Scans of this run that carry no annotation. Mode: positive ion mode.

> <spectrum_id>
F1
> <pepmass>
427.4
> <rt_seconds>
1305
peak	MZ	Relative intensity
1	128.8	1190
2	140.9	346
3	221.2	351
4	233.0	428
5	240.3	405
6	251.1	554
7	265.0	278
8	266.1	443
9	268.9	10000
10	281.2	324
11	286.9	2681
12	293.0	509
13	294.2	444
14	296.5	405
15	301.3	660
16	308.8	524
17	310.7	543
18	325.3	735
19	344.2	364
20	349.3	615
21	367.1	352
22	368.5	451
23	373.2	357
24	381.2	273
25	391.4	455
26	409.2	2605
27	410.1	1423
28	422.9	296
END

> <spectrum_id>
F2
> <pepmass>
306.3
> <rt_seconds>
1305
peak	MZ	Relative intensity
1	125.9	418
2	145.1	1392
3	183.2	421
4	213.2	312
5	217.0	485
6	223.2	310
7	231.2	491
8	233.0	290
9	246.8	203
10	263.0	204
11	264.3	422
12	265.0	431
13	270.3	670
14	278.5	331
15	287.1	354
16	288.6	7275
17	289.2	10000
18	306.2	989
END

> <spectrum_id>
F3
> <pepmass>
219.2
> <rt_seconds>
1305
peak	MZ	Relative intensity
1	88.8	3577
2	101.1	472
3	107.0	909
4	145.0	10000
5	163.0	4800
6	177.2	523
7	177.9	248
8	201.1	704
9	203.1	1880
10	205.1	219
11	219.2	569
END

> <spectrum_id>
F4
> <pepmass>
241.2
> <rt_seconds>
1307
peak	MZ	Relative intensity
1	84.0	133
2	87.8	251
3	93.1	161
4	94.0	140
5	97.0	380
6	116.1	180
7	125.3	213
8	126.9	392
9	135.1	634
10	141.0	375
11	165.1	478
12	177.4	150
13	181.8	234
14	185.2	399
15	187.1	596
16	195.1	270
17	197.4	708
18	198.2	484
19	199.2	267
20	205.1	906
21	209.2	702
22	213.0	568
23	219.7	273
24	223.2	6123
25	226.2	1285
26	226.8	399
27	241.2	10000
END

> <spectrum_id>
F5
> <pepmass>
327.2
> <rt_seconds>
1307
peak	MZ	Relative intensity
1	149.1	461
2	175.1	251
3	185.2	316
4	186.1	533
5	209.2	225
6	215.1	214
7	217.1	245
8	227.0	468
9	233.1	216
10	239.2	247
11	270.2	246
12	285.2	310
13	286.2	232
14	309.1	10000
15	327.4	6931
END

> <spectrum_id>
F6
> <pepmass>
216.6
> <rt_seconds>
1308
peak	MZ	Relative intensity
1	71.1	217
2	96.2	562
3	105.1	645
4	120.9	477
5	123.0	374
6	129.1	309
7	133.9	421
8	135.2	565
9	145.1	261
10	146.2	420
11	155.2	624
12	156.2	356
13	156.9	321
14	158.1	883
15	159.0	318
16	161.2	587
17	170.9	272
18	173.1	279
19	174.9	4182
20	175.8	1108
21	184.2	643
22	185.2	388
23	188.2	2771
24	196.1	979
25	198.0	10000
26	199.0	1910
27	203.0	259
28	208.1	1384
END

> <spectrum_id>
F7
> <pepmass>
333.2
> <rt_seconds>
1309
peak	MZ	Relative intensity
1	117.3	773
2	141.2	408
3	149.1	401
4	167.1	876
5	183.0	1177
6	201.2	1198
7	215.2	878
8	217.1	843
9	219.2	424
10	235.3	659
11	241.0	406
12	243.2	1630
13	245.2	651
14	259.3	496
15	261.3	1384
16	269.3	840
17	273.2	1167
18	279.2	810
19	287.2	787
20	297.2	5278
21	303.2	394
22	305.1	677
23	310.2	734
24	315.2	10000
25	318.2	559
26	324.3	762
27	333.0	952
28	333.6	1002
END

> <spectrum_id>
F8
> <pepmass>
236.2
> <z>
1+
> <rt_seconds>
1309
peak	MZ	Relative intensity
1	77.0	382
2	81.1	346
3	134.9	1252
4	137.0	424
5	138.2	537
6	139.0	490
7	145.1	346
8	159.1	496
9	161.1	1472
10	163.1	2229
11	165.1	368
12	173.1	801
13	177.2	340
14	181.2	1263
15	190.6	313
16	193.1	402
17	195.2	1915
18	196.0	1465
19	199.2	307
20	200.9	923
21	208.2	1154
22	209.0	373
23	213.6	984
24	219.0	9126
25	220.1	10000
26	220.8	313
27	222.1	828
28	223.0	309
END

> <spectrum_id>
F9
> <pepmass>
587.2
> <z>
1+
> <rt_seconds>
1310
peak	MZ	Relative intensity
1	247.0	508
2	264.9	1946
3	269.2	287
4	287.1	10000
5	287.9	952
6	297.1	289
7	305.1	391
8	311.2	257
9	321.2	310
10	343.1	571
11	345.3	256
12	357.0	688
13	361.0	5532
14	436.9	359
15	459.1	320
16	481.0	337
17	485.1	699
18	499.1	366
19	515.3	806
20	527.3	5869
21	528.2	352
22	529.3	257
23	542.6	1538
24	551.1	1305
25	552.1	249
26	569.2	4119
27	570.2	1512
28	571.1	1127
END

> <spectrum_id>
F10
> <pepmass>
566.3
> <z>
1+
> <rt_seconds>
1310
peak	MZ	Relative intensity
1	213.4	263
2	214.1	1298
3	215.1	443
4	232.4	430
5	277.1	276
6	287.1	347
7	305.4	417
8	306.1	1203
9	323.3	1153
10	324.2	1935
11	362.8	311
12	373.2	357
13	417.3	204
14	485.4	412
15	493.1	1068
16	497.5	650
17	499.0	523
18	504.3	1477
19	530.4	457
20	531.3	684
21	532.3	10000
22	535.0	881
23	549.0	921
24	549.5	201
25	550.3	6577
END

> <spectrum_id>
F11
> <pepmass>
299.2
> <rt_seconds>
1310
peak	MZ	Relative intensity
1	95.0	958
2	107.0	1026
3	131.0	890
4	161.0	765
5	165.1	939
6	167.2	1677
7	171.0	2825
8	183.2	669
9	185.1	1519
10	189.4	1182
11	197.1	1198
12	199.1	730
13	205.0	758
14	207.1	1372
15	211.1	913
16	213.0	872
17	215.5	651
18	225.0	2303
19	239.2	1849
20	242.9	1952
21	249.1	1160
22	253.3	3306
23	257.0	1030
24	258.2	1356
25	263.2	4880
26	277.9	778
27	281.1	10000
28	299.3	7305
END

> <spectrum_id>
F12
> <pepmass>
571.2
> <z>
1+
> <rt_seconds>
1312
peak	MZ	Relative intensity
1	317.0	3950
2	317.8	858
3	327.2	219
4	341.1	717
5	345.2	9102
6	399.3	540
7	435.4	229
8	449.4	207
9	473.2	218
10	507.4	224
11	535.3	221
12	553.1	10000
13	555.6	242
END

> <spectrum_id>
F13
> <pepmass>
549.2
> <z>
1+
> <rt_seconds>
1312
peak	MZ	Relative intensity
1	187.1	236
2	203.2	429
3	213.2	1202
4	214.3	981
5	226.1	230
6	231.0	822
7	232.2	1453
8	243.2	720
9	288.1	202
10	303.0	310
11	305.1	607
12	307.5	202
13	308.3	834
14	323.3	2389
15	324.2	5615
16	330.3	728
17	353.2	1147
18	353.8	245
19	385.9	241
20	432.5	306
21	442.0	219
22	506.2	555
23	513.1	306
24	531.2	5898
25	532.2	10000
26	533.0	303
27	549.5	399
END

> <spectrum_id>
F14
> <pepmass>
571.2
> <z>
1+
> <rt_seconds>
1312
peak	MZ	Relative intensity
1	212.9	852
2	235.1	359
3	238.5	211
4	299.1	253
5	316.9	3367
6	318.0	1857
7	318.8	5405
8	321.9	415
9	335.1	231
10	345.2	6904
11	346.1	2930
12	409.3	754
13	410.6	1002
14	427.3	316
15	474.5	480
16	483.4	407
17	512.4	357
18	513.4	346
19	514.2	304
20	553.1	5625
21	554.3	10000
22	555.2	1036
23	571.2	256
END

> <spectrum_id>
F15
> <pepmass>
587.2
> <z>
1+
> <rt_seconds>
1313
peak	MZ	Relative intensity
1	229.0	973
2	247.0	1015
3	265.0	2515
4	265.9	509
5	287.1	10000
6	288.1	3435
7	296.9	455
8	343.2	539
9	357.1	2693
10	361.2	4075
11	362.1	1696
12	389.1	327
13	431.2	525
14	459.2	1055
15	461.2	330
16	497.2	463
17	499.3	671
18	527.2	2805
19	528.2	1405
20	530.9	404
21	533.3	561
22	551.5	523
23	553.3	328
24	564.4	456
25	569.2	4482
26	570.3	4585
27	571.1	1097
28	579.0	1613
END

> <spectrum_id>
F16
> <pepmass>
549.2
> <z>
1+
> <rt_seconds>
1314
peak	MZ	Relative intensity
1	203.2	237
2	213.1	1270
3	231.2	2119
4	305.2	760
5	323.1	4348
6	355.0	209
7	395.2	293
8	413.4	202
9	457.1	259
10	513.3	332
11	531.2	10000
END

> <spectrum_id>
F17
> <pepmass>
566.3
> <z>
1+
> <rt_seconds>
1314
peak	MZ	Relative intensity
1	213.2	462
2	231.2	1204
3	305.3	294
4	323.0	2430
5	521.3	221
6	531.2	10000
7	549.1	2228
8	556.7	382
END

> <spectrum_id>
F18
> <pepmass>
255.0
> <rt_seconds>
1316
peak	MZ	Relative intensity
1	87.9	10000
2	100.0	345
3	108.9	751
4	123.2	524
5	130.1	1250
6	131.0	564
7	135.0	285
8	149.2	556
9	155.0	297
10	178.1	348
11	181.1	709
12	182.9	613
13	194.8	440
14	196.4	657
15	198.0	820
16	199.0	1105
17	201.0	623
18	205.2	750
19	210.7	349
20	211.3	576
21	213.1	730
22	219.2	438
23	234.6	399
24	236.2	768
25	237.0	5405
26	238.0	308
27	242.9	608
28	255.1	2285
END

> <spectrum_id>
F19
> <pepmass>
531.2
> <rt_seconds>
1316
peak	MZ	Relative intensity
1	185.1	472
2	213.3	6592
3	231.2	10000
4	271.0	1034
5	275.1	435
6	302.9	698
7	305.2	3054
8	311.3	3481
9	329.3	747
10	354.8	1777
11	377.1	705
12	383.0	2144
13	394.8	1140
14	395.4	497
15	405.5	1025
16	415.0	1105
17	424.5	820
18	431.5	3618
19	451.4	844
20	467.1	909
21	471.3	1680
22	472.4	215
23	475.2	1417
24	494.8	1934
25	503.2	1985
26	515.3	2937
END

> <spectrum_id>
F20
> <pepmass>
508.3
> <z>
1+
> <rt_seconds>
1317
peak	MZ	Relative intensity
1	203.0	299
2	219.1	435
3	220.2	534
4	260.0	2656
5	321.0	968
6	328.7	867
7	329.2	3936
8	351.1	1055
9	370.9	432
10	378.2	1116
11	380.7	1146
12	389.4	685
13	394.4	870
14	395.7	1010
15	403.0	1025
16	412.0	820
17	420.9	1581
18	426.3	2465
19	427.2	1154
20	449.6	903
21	455.3	3928
22	462.2	1545
23	467.2	567
24	471.7	1646
25	472.8	1726
26	473.4	9629
27	476.2	2573
28	490.9	10000
END

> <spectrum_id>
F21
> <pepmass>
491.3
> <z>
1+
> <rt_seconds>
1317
peak	MZ	Relative intensity
1	249.5	720
2	260.2	2086
3	267.4	2314
4	299.2	257
5	303.1	698
6	312.9	1290
7	329.0	1324
8	335.0	748
9	366.9	1241
10	373.3	667
11	375.5	548
12	381.2	500
13	385.1	1007
14	414.9	1365
15	445.1	3284
16	447.1	666
17	447.8	602
18	453.4	716
19	455.0	540
20	455.7	1676
21	456.3	717
22	473.0	10000
23	473.5	2500
24	474.9	1743
25	482.3	2739
26	491.4	3708
END

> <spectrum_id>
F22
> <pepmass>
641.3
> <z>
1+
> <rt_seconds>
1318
peak	MZ	Relative intensity
1	215.4	1075
2	314.9	1570
3	330.5	3596
4	356.0	571
5	362.1	2559
6	384.4	1165
7	413.4	5405
8	444.4	1604
9	479.5	2172
10	505.7	2200
11	509.0	2159
12	514.7	330
13	539.3	2583
14	555.5	1898
15	567.1	460
16	573.1	445
17	580.6	3748
18	583.3	3745
19	583.9	1075
20	588.2	4941
21	595.2	9287
22	605.2	7583
23	606.1	763
24	623.1	10000
25	632.3	3176
26	641.5	3101
END

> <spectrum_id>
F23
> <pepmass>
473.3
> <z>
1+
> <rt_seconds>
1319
peak	MZ	Relative intensity
1	183.2	333
2	200.9	227
3	219.2	443
4	237.2	2634
5	243.3	296
6	255.1	910
7	265.3	291
8	275.3	237
9	291.2	282
10	311.2	10000
11	317.2	500
12	321.2	278
13	327.3	876
14	337.3	301
15	339.2	437
16	345.3	1337
17	353.0	311
18	363.4	779
19	365.3	276
20	381.3	701
21	401.4	476
22	405.3	282
23	413.5	457
24	419.2	3118
25	431.2	252
26	437.2	3071
27	455.3	4551
28	464.1	264
END

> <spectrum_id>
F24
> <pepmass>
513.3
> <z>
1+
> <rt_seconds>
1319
peak	MZ	Relative intensity
1	185.1	299
2	203.0	5801
3	226.0	1305
4	248.2	630
5	259.1	10000
6	263.0	693
7	285.8	751
8	343.2	736
9	349.3	548
10	351.2	3406
11	352.3	613
12	353.3	901
13	358.2	444
14	367.3	480
15	378.9	732
16	383.2	594
17	388.1	2974
18	407.2	1339
19	415.2	1935
20	423.5	975
21	432.3	1078
22	441.4	950
23	443.5	581
24	450.3	1232
25	467.3	1930
26	477.0	1777
27	495.1	3726
28	513.2	5713
END

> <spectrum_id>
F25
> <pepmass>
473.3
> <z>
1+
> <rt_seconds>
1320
peak	MZ	Relative intensity
1	201.1	497
2	219.2	695
3	220.3	355
4	237.3	1096
5	238.1	316
6	255.3	537
7	303.4	470
8	311.2	10000
9	312.3	3425
10	321.4	346
11	327.3	631
12	328.4	410
13	339.2	285
14	345.3	1583
15	346.4	341
16	353.2	312
17	363.3	529
18	365.4	549
19	381.2	471
20	382.9	446
21	396.3	404
22	401.4	572
23	419.3	3123
24	420.2	698
25	437.3	2478
26	438.3	891
27	455.2	3767
28	456.2	901
END

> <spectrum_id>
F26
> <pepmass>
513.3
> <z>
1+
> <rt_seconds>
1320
peak	MZ	Relative intensity
1	168.6	635
2	185.0	1959
3	186.1	1755
4	187.1	775
5	203.1	10000
6	204.1	3127
7	205.1	1470
8	259.1	2576
9	277.2	893
10	289.0	527
11	312.1	972
12	327.2	860
13	347.2	6597
14	351.3	2026
15	352.4	2325
16	359.3	833
17	366.9	617
18	368.2	1973
19	395.4	2932
20	397.1	2233
21	403.2	2269
22	432.2	626
23	457.5	1203
24	468.1	463
25	478.4	3877
26	482.1	2086
27	497.1	944
28	513.3	7021
END

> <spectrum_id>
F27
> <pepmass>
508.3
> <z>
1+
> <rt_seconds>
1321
peak	MZ	Relative intensity
1	233.8	292
2	282.9	218
3	312.2	1428
4	330.2	3682
5	363.1	618
6	381.1	402
7	410.8	262
8	455.6	330
9	471.4	584
10	473.2	829
11	474.3	10000
12	490.8	503
13	491.4	1818
14	491.9	1558
END

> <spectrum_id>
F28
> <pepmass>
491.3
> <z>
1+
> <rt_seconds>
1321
peak	MZ	Relative intensity
1	160.9	3159
2	267.9	2411
3	283.4	470
4	289.0	872
5	327.5	1016
6	344.7	3467
7	365.3	3083
8	404.1	838
9	415.0	1986
10	415.9	1885
11	420.1	3865
12	424.6	256
13	447.1	3782
14	451.1	2128
15	456.1	1274
16	457.0	1815
17	461.2	712
18	474.2	10000
19	483.4	5840
END

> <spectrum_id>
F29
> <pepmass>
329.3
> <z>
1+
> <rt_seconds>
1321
peak	MZ	Relative intensity
1	121.0	387
2	123.1	318
3	135.2	653
4	163.0	345
5	185.1	323
6	219.1	3198
7	237.2	7939
8	255.1	6353
9	293.1	298
10	310.5	260
11	311.2	10000
12	329.2	385
END

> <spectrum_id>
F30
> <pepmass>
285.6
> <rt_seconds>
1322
peak	MZ	Relative intensity
1	111.0	734
2	135.0	1033
3	162.2	684
4	166.3	811
5	174.1	953
6	185.2	733
7	187.1	593
8	198.3	626
9	201.2	2737
10	202.2	950
11	204.1	1614
12	214.4	833
13	217.0	2837
14	227.1	1547
15	235.3	844
16	239.1	2595
17	243.1	3525
18	244.2	1576
19	245.1	1285
20	249.3	954
21	253.2	1533
22	256.2	724
23	262.0	951
24	265.1	3857
25	267.0	10000
26	268.1	3650
27	273.3	1172
28	285.9	1392
END

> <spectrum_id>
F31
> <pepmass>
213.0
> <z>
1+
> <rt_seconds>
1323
peak	MZ	Relative intensity
1	88.1	1608
2	93.9	4062
3	95.0	956
4	99.1	261
5	107.1	419
6	109.0	497
7	111.0	420
8	119.0	5752
9	131.0	403
10	140.9	272
11	153.2	286
12	155.2	274
13	157.1	367
14	163.3	491
15	166.9	5713
16	169.2	310
17	170.1	6245
18	171.1	3850
19	171.9	1361
20	177.1	1276
21	183.1	295
22	184.6	241
23	185.1	2834
24	194.2	330
25	195.1	10000
26	198.1	1067
27	201.3	1200
28	213.1	4465
END

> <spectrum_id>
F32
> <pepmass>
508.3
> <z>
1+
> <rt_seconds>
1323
peak	MZ	Relative intensity
1	163.1	1016
2	217.2	567
3	222.7	357
4	235.2	345
5	242.0	1001
6	265.2	10000
7	293.2	716
8	300.4	369
9	302.2	1593
10	306.0	681
11	311.3	2661
12	325.1	370
13	329.2	615
14	348.5	1278
15	353.3	590
16	365.1	822
17	392.5	1263
18	410.3	553
19	413.3	970
20	427.3	404
21	428.2	1691
22	429.3	4910
23	453.0	344
24	468.4	434
25	469.4	446
26	475.2	1522
27	493.0	1860
28	501.2	1089
END

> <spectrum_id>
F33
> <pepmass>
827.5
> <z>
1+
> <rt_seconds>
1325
peak	MZ	Relative intensity
1	299.3	3640
2	316.5	595
3	379.1	358
4	407.6	745
5	443.2	2462
6	471.3	1562
7	505.3	3430
8	515.1	552
9	525.3	3618
10	549.4	3152
11	555.2	403
12	581.3	458
13	601.3	2295
14	735.6	2417
15	768.9	529
16	780.4	890
17	809.3	10000
END

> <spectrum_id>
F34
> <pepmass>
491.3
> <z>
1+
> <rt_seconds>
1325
peak	MZ	Relative intensity
1	148.1	8447
2	177.2	2250
3	185.2	1592
4	210.1	3752
5	227.2	3291
6	244.9	4202
7	254.7	2815
8	295.5	3125
9	313.5	3071
10	319.0	3638
11	350.3	4272
12	351.0	2094
13	371.3	1220
14	372.3	2256
15	373.9	6279
16	391.4	443
17	424.8	542
18	435.1	7007
19	443.4	3311
20	457.2	10000
21	475.2	2563
22	476.6	8501
END

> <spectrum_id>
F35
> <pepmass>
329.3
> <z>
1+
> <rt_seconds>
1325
peak	MZ	Relative intensity
1	136.2	1116
2	140.1	760
3	149.2	411
4	186.9	949
5	197.2	681
6	200.3	757
7	206.2	410
8	220.2	1862
9	234.0	1675
10	237.3	3254
11	238.1	4058
12	247.8	879
13	255.0	414
14	256.2	2368
15	259.7	819
16	265.7	542
17	284.4	951
18	285.1	467
19	289.0	1697
20	290.2	1025
21	294.2	424
22	298.1	869
23	300.1	1338
24	311.7	695
25	312.2	10000
26	313.1	1426
27	318.8	1254
28	329.2	896
END

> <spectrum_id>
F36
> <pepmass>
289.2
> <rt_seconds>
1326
peak	MZ	Relative intensity
1	105.0	1678
2	108.9	552
3	143.2	596
4	144.7	1611
5	173.1	3352
6	175.0	626
7	183.0	2258
8	189.0	523
9	201.2	1609
10	203.1	6099
11	206.2	989
12	213.1	589
13	216.8	652
14	221.0	1517
15	222.1	790
16	225.2	1187
17	230.1	1519
18	247.9	5073
19	251.2	618
20	252.8	2452
21	258.3	2400
22	260.1	1272
23	261.1	1504
24	261.9	462
25	270.8	1228
26	271.3	6348
27	272.2	4006
28	289.2	10000
END

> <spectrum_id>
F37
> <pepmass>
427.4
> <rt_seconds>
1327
peak	MZ	Relative intensity
1	129.0	932
2	167.1	498
3	185.3	339
4	201.2	305
5	217.3	265
6	251.2	285
7	260.0	403
8	269.1	10000
9	287.2	2534
10	301.2	1014
11	305.2	392
12	315.1	627
13	324.5	347
14	339.2	351
15	344.1	303
16	346.3	842
17	359.3	322
18	371.4	268
19	381.5	513
20	386.2	269
21	387.0	493
22	390.9	651
23	391.4	445
24	399.1	819
25	408.9	1299
26	410.3	740
27	411.6	721
28	412.2	230
END

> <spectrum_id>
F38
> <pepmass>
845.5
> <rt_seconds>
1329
peak	MZ	Relative intensity
1	293.2	486
2	297.5	1287
3	317.0	1298
4	378.6	2347
5	511.2	5889
6	567.2	1589
7	657.6	1493
8	765.1	2084
9	791.5	1738
10	845.1	10000
END

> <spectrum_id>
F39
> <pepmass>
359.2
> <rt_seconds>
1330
peak	MZ	Relative intensity
1	129.3	171
2	151.2	532
3	185.1	258
4	197.1	493
5	205.3	257
6	211.1	241
7	229.3	480
8	233.1	325
9	234.0	150
10	250.1	351
11	266.8	250
12	278.1	378
13	288.3	217
14	296.3	161
15	298.4	207
16	299.4	910
17	300.3	264
18	309.2	357
19	317.0	715
20	317.8	1672
21	323.5	348
22	327.2	398
23	327.8	236
24	329.3	236
25	340.7	898
26	341.4	3594
27	342.3	438
28	359.2	10000
END

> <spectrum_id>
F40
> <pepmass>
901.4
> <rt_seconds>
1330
peak	MZ	Relative intensity
1	464.0	370
2	567.3	5825
3	581.1	205
4	673.3	818
5	691.3	818
6	745.3	227
7	836.3	378
8	842.9	274
9	864.5	427
10	865.6	414
11	869.6	142
12	880.7	292
13	883.5	6719
14	901.4	10000
END

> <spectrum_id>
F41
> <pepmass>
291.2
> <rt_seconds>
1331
peak	MZ	Relative intensity
1	149.0	310
2	151.1	1201
3	175.0	303
4	229.1	244
5	231.1	10000
6	231.9	278
7	241.2	207
8	245.2	244
9	249.3	399
10	255.4	289
11	273.2	1793
12	274.3	408
13	290.9	263
END

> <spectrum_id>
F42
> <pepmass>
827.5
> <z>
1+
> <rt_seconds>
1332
peak	MZ	Relative intensity
1	313.2	746
2	410.3	10000
3	438.2	9126
4	517.3	2010
5	600.4	2681
6	710.8	6934
7	732.5	4868
8	810.3	877
END

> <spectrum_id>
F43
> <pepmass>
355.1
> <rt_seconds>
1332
peak	MZ	Relative intensity
1	102.9	1055
2	175.0	1476
3	175.8	323
4	259.0	368
5	284.1	482
6	299.1	4521
7	300.2	587
8	309.0	224
9	312.2	348
10	313.3	254
11	313.9	214
12	319.1	279
13	331.0	267
14	337.1	847
15	340.1	10000
16	341.2	2239
17	355.2	3940
END

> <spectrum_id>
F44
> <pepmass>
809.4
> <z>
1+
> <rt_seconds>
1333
peak	MZ	Relative intensity
1	281.3	1849
2	285.5	3464
3	391.5	5718
4	524.9	374
5	577.4	1901
6	580.9	6909
7	693.2	370
8	719.7	1687
9	737.9	1155
10	809.3	10000
11	809.8	2256
END

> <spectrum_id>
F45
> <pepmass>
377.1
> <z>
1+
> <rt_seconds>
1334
peak	MZ	Relative intensity
1	156.2	3491
2	172.3	3554
3	213.1	4965
4	221.1	4079
5	238.1	5032
6	255.0	3434
7	257.2	4921
8	261.2	4560
9	265.3	5782
10	269.1	3158
11	275.2	7538
12	291.1	5152
13	294.2	6421
14	297.2	3525
15	303.3	3576
16	304.8	3737
17	308.9	5215
18	318.9	7082
19	330.0	3687
20	330.8	6835
21	342.1	3272
22	348.5	9747
23	357.9	4348
24	358.9	6513
25	359.4	10000
26	360.0	4791
27	361.5	6421
28	377.4	5411
END

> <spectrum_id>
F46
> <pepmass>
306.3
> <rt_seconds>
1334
peak	MZ	Relative intensity
1	126.1	240
2	142.8	338
3	144.8	376
4	200.2	632
5	216.3	304
6	217.0	280
7	231.2	255
8	233.2	598
9	246.8	224
10	247.7	209
11	250.0	202
12	260.3	300
13	271.0	253
14	287.7	457
15	288.2	1196
16	288.9	10000
17	306.1	1649
END

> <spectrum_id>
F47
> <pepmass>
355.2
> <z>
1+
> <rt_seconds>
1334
peak	MZ	Relative intensity
1	259.1	235
2	281.1	385
3	284.1	456
4	284.9	211
5	299.0	4788
6	300.1	3018
7	301.0	798
8	312.1	387
9	313.2	530
10	314.2	270
11	329.2	213
12	337.2	481
13	338.1	773
14	340.1	10000
15	341.2	9238
16	342.2	1267
17	355.2	2690
END

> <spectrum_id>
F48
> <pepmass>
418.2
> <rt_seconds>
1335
peak	MZ	Relative intensity
1	197.7	1793
2	225.2	1136
3	229.1	1046
4	243.3	1597
5	257.2	725
6	281.3	941
7	283.0	1332
8	284.3	1296
9	299.5	1952
10	301.1	984
11	305.4	734
12	312.1	1254
13	322.4	909
14	325.4	764
15	335.4	2031
16	336.0	765
17	343.5	1317
18	344.5	732
19	361.3	1632
20	367.1	2435
21	371.2	1427
22	371.8	1805
23	375.3	998
24	377.3	2581
25	382.0	2445
26	382.9	2261
27	399.3	10000
28	400.3	4634
END

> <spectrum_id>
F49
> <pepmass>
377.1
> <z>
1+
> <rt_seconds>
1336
peak	MZ	Relative intensity
1	139.9	765
2	145.0	1641
3	203.2	605
4	216.7	4224
5	225.0	735
6	234.3	798
7	237.2	661
8	242.2	1299
9	253.4	1103
10	255.2	4443
11	265.7	781
12	273.1	731
13	288.8	1118
14	289.3	649
15	305.5	590
16	309.3	623
17	314.4	1292
18	323.2	1426
19	331.1	1213
20	333.1	948
21	336.9	714
22	345.1	1960
23	350.3	1946
24	359.4	3040
25	360.8	10000
26	361.3	4590
27	363.2	1516
28	377.2	5645
END

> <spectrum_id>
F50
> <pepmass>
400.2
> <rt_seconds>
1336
peak	MZ	Relative intensity
1	173.0	266
2	175.1	774
3	221.2	221
4	298.9	866
5	318.6	272
6	337.1	364
7	340.3	688
8	341.5	208
9	342.4	279
10	347.2	547
11	354.3	269
12	355.2	10000
13	371.9	335
14	372.5	339
15	382.3	2192
16	382.9	353
17	400.2	2048
END

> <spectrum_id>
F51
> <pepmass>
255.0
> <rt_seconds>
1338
peak	MZ	Relative intensity
1	87.9	10000
2	95.2	260
3	97.0	255
4	112.8	295
5	127.0	222
6	130.1	1385
7	131.1	223
8	133.1	237
9	163.1	206
10	170.3	350
11	176.2	258
12	194.9	205
13	198.2	371
14	199.0	529
15	203.3	995
16	204.2	250
17	205.3	266
18	209.2	228
19	210.9	278
20	213.1	886
21	214.0	267
22	236.1	814
23	236.6	469
24	237.2	4160
25	239.1	452
26	243.1	255
27	254.7	445
28	255.4	247
END

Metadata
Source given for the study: sea water
Acquired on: TSQ Vantage (Thermo Scientific)
Sample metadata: setting: coastal bay, surface water; material: surface seawater; method: reverse phase LC, TSQ Vantage SRM, ESI
Project: MetaboLights MTBLS293 - GNPS Metabolites from surface seawater collected in Narragansett Bay
